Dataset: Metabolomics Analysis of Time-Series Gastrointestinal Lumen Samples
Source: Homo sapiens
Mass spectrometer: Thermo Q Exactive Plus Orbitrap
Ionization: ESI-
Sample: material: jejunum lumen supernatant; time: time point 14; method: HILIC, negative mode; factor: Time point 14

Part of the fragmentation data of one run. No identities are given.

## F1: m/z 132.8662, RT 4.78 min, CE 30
strong (>30%): 132.866
weak (<5%): 51.178 53.697 100.617 107.576

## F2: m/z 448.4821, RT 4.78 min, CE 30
strong (>30%): 74.023
medium (5-30%): 386.305
weak (<5%): 112.073 112.083

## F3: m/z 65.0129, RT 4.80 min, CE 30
strong (>30%): 65.013
weak (<5%): 64.005

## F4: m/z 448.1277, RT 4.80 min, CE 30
strong (>30%): 74.023
medium (5-30%): 386.305
weak (<5%): 112.073 112.083

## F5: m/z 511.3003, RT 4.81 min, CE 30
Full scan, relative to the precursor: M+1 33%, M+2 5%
strong (>30%): 61.987
medium (5-30%): 448.306
weak (<5%): 61.892 119.965 146.881 290.752 394.133

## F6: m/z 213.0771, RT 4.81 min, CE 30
strong (>30%): 213.077
medium (5-30%): 63.961 64.969 149.115
weak (<5%): 65.968 92.049 93.052 147.100 156.011 157.016 195.065

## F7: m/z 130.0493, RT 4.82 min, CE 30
strong (>30%): 88.039
medium (5-30%): 98.717 108.358 117.302

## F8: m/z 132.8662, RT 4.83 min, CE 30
strong (>30%): 132.866
weak (<5%): 68.132 76.527 118.686 123.527

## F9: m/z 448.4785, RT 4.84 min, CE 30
strong (>30%): 74.023
medium (5-30%): 386.305
weak (<5%): 112.073 112.083

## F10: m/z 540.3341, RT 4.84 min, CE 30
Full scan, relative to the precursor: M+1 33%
strong (>30%): 540.334
weak (<5%): 60.037 217.847 233.823

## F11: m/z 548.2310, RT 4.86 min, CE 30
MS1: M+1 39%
strong (>30%): 197.082 548.229
medium (5-30%): 99.924 100.932 110.122 115.919 116.927 130.041 156.922 197.104 304.201 340.844 484.208 500.210

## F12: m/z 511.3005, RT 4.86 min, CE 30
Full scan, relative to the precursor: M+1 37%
strong (>30%): 61.987
medium (5-30%): 448.305
weak (<5%): 54.019 304.218

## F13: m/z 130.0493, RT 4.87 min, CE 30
strong (>30%): 88.039
medium (5-30%): 63.129 76.353 118.892

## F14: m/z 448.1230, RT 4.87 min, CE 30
strong (>30%): 74.023
medium (5-30%): 386.305
weak (<5%): 112.073 404.313

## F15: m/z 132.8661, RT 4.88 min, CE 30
strong (>30%): 132.866
weak (<5%): 85.200 87.956 109.047

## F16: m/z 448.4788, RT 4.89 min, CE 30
strong (>30%): 74.023
weak (<5%): 112.073 112.083 386.305 402.300 404.315

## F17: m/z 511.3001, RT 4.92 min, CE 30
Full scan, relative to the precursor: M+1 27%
strong (>30%): 61.987
medium (5-30%): 448.308
weak (<5%): 74.023 114.931 204.982

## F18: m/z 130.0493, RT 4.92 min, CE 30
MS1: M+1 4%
strong (>30%): 88.039
medium (5-30%): 50.458 51.038 91.887 95.302 103.831 110.683

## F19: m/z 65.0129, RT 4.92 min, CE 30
strong (>30%): 65.013
weak (<5%): 54.316 58.757

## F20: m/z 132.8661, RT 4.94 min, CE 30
strong (>30%): 132.866
weak (<5%): 56.745 69.630 72.416 82.708 102.274 103.768 114.805

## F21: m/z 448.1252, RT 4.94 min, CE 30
strong (>30%): 74.023
medium (5-30%): 404.315
weak (<5%): 112.073 112.083 402.300

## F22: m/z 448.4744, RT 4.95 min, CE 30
strong (>30%): 74.023
medium (5-30%): 404.315
weak (<5%): 112.073 112.083 386.302 402.301

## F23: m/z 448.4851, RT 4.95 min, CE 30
strong (>30%): 74.023
medium (5-30%): 404.315
weak (<5%): 112.073 112.083 402.301

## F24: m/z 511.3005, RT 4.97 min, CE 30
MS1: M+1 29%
strong (>30%): 61.987
medium (5-30%): 448.307
weak (<5%): 69.959 139.960 304.201 372.656

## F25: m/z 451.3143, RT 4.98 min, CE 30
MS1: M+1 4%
strong (>30%): 451.314
medium (5-30%): 74.023
weak (<5%): 58.048 75.026 76.027 165.047 288.273 304.208

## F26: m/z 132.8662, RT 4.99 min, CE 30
strong (>30%): 132.866
weak (<5%): 61.236 83.507 119.596

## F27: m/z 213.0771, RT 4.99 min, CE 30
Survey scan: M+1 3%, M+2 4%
strong (>30%): 213.077
medium (5-30%): 63.961 64.969 147.099 149.115
weak (<5%): 92.049 93.053 136.042 142.004 149.890 157.015 197.991 202.183

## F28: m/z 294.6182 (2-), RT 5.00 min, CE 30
strong (>30%): 294.618 360.220
medium (5-30%): 79.956 149.060 229.016
weak (<5%): 57.290 59.857 130.931 159.850 433.196

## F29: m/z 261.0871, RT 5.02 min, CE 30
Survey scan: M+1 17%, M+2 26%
strong (>30%): 70.028 146.059 217.097 261.088
medium (5-30%): 81.884 98.023 117.899 125.035 126.042 200.204

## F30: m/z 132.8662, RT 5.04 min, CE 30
strong (>30%): 132.866
weak (<5%): 56.211 118.321

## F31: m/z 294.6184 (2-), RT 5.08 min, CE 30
strong (>30%): 294.618 360.221
medium (5-30%): 79.956 167.045 199.830 229.015
weak (<5%): 59.860 84.187 110.128 147.616 149.060 198.340 304.213

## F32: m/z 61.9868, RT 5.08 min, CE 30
strong (>30%): 61.987

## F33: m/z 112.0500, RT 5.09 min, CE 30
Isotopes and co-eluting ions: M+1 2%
strong (>30%): 112.050
weak (<5%): 50.420 51.683 56.377 66.063

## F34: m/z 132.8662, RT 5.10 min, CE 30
strong (>30%): 132.866
weak (<5%): 64.205 100.273

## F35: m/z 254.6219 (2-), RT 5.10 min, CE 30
strong (>30%): 74.023 96.958 254.622 435.219
medium (5-30%): 197.309 197.331 436.225
weak (<5%): 62.205 74.209 75.906 87.529 188.675 304.228 311.129 393.208 436.534

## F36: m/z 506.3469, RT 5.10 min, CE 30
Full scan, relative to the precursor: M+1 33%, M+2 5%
strong (>30%): 506.346
medium (5-30%): 74.023
weak (<5%): 119.857 120.973 328.243 444.347 448.305

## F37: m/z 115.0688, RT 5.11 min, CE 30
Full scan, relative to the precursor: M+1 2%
strong (>30%): 115.069
weak (<5%): 66.721

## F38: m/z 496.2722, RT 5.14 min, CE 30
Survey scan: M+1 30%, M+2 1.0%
strong (>30%): 496.272
weak (<5%): 85.889 124.066 124.074 304.217 387.891

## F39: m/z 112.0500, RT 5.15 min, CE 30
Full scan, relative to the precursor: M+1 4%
strong (>30%): 112.050
weak (<5%): 69.008 110.034

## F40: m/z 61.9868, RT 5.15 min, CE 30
strong (>30%): 61.987

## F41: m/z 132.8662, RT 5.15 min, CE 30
strong (>30%): 132.866
weak (<5%): 52.732 55.322 70.833 90.797

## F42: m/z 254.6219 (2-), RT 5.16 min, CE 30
strong (>30%): 74.023 96.959 254.622 435.218
medium (5-30%): 197.292
weak (<5%): 62.834 90.970 223.730 304.224 388.752 435.275 436.226

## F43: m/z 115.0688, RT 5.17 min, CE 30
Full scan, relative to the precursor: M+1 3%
strong (>30%): 115.069
weak (<5%): 66.889 112.115

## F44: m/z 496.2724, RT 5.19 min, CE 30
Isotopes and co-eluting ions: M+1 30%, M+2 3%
strong (>30%): 496.272
weak (<5%): 55.141 124.065 197.386

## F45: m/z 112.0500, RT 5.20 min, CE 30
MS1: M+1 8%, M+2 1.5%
strong (>30%): 112.050
medium (5-30%): 75.573

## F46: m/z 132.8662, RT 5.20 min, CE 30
strong (>30%): 132.866

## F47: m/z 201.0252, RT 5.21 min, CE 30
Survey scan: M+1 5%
strong (>30%): 115.013
medium (5-30%): 114.029
weak (<5%): 59.391 96.385 98.977 103.580 185.569 191.720

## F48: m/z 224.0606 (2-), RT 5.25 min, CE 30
strong (>30%): 96.959 224.061
medium (5-30%): 351.163
weak (<5%): 57.500 60.365 62.003 66.312 70.076 75.706 89.220 94.677 108.044 118.908 119.573 134.815 156.837 201.160

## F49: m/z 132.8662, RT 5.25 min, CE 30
strong (>30%): 132.866
weak (<5%): 61.076 78.942 85.035

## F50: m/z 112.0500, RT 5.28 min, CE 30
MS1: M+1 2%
strong (>30%): 67.028 112.050
medium (5-30%): 51.966 98.923

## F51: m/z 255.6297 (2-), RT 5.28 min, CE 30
strong (>30%): 74.023 255.630 437.235
medium (5-30%): 96.959 219.844 438.239
weak (<5%): 59.760 67.778 91.111 155.588 253.325 295.022
